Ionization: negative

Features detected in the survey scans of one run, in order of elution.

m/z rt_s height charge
755.567 1080 2.5e1 -
714.593 1080 2.2e1 -
129.881 1080 2.2e1 -
558.675 1080 1.5e1 -
654.633 1080 4.4e1 -
420.783 1080 4.3e1 -
671.628 1080 4.3e1 -
638.652 1080 2.7e1 -
319.797 1080 2.1e1 -
523.694 1081 3.7e1 -
752.554 1081 9.1e0 -
496.715 1081 3.3e1 1
788.551 1081 2.5e1 -
759.573 1081 2.4e1 -
278.848 1081 1.6e1 -
418.796 1081 1.3e1 -
776.548 1081 1.2e1 -
206.969 1081 1.1e1 -
716.624 1082 4.2e1 -
480.719 1082 3.5e1 -
414.761 1082 2.4e1 -
697.600 1082 2.2e1 -
621.656 1082 2.0e1 -
408.781 1082 3.6e1 -
261.873 1082 2.2e1 -
101.942 1082 1.9e1 -
802.537 1082 1.9e1 -
130.889 1082 1.9e1 -
208.838 1082 1.5e1 -
190.877 1083 2.1e1 -
134.865 1083 2.0e1 -
538.698 1083 1.5e1 -
294.826 1083 1.2e1 -
818.480 1083 9.1e0 -
180.895 1083 4.8e1 -
219.865 1083 2.2e1 -
260.858 1083 1.9e1 -
759.559 1084 2.0e1 -
615.705 1084 4.7e1 -
640.639 1084 1.7e1 -
542.694 1084 1.4e1 -
326.828 1084 1.3e1 -
134.986 1084 1.1e1 -
116.928 1085 3.1e1 -
347.801 1085 1.6e1 -
558.685 1085 1.3e1 -
710.585 1085 1.1e1 -
718.620 1085 2.1e1 -
788.572 1085 2.1e1 -
771.561 1085 2.0e1 -
172.873 1085 1.8e1 -
145.873 1085 1.0e1 -
652.644 1086 1.8e1 -
422.786 1086 1.6e1 -
105.935 1086 1.0e1 -
634.628 1086 1.0e1 -
563.678 1086 8.7e0 -
353.853 1086 8.1e0 -
557.679 1086 7.1e0 -
351.783 1086 6.1e0 -
536.701 1086 6.1e0 -
424.777 1087 3.5e1 -
480.708 1087 2.2e1 -
584.686 1087 1.3e1 -
215.860 1088 1.2e1 -
208.843 1088 1.1e1 -
790.555 1088 6.1e0 -
839.486 1088 5.1e0 -
152.897 1088 2.9e1 -
261.869 1089 1.9e1 -
622.637 1089 6.1e0 -
650.643 1089 1.9e1 -
336.791 1089 1.5e1 -
456.751 1089 1.3e1 -
264.861 1089 1.1e1 -
294.825 1089 1.1e1 -
346.791 1090 1.9e1 -
566.687 1090 1.5e1 -
564.697 1090 9.9e0 -
479.726 1090 7.1e0 -
218.866 1091 4.1e1 -
101.941 1091 8.6e0 -
790.555 1091 6.1e0 -
470.779 1091 6.1e0 -
482.780 1092 1.1e1 -
626.629 1092 6.5e0 -
174.875 1093 3.1e1 -
171.872 1093 1.4e1 -
305.868 1093 7.1e0 -
642.643 1093 1.1e1 -
554.705 1093 1.0e1 -
640.634 1093 9.1e0 -
380.771 1093 5.1e0 -
145.931 1094 2.2e1 -
130.888 1094 1.0e1 -
103.949 1094 5.1e0 -
152.893 1095 2.6e1 -
541.709 1095 2.0e1 -
570.704 1095 1.9e1 -
162.985 1095 1.2e1 -
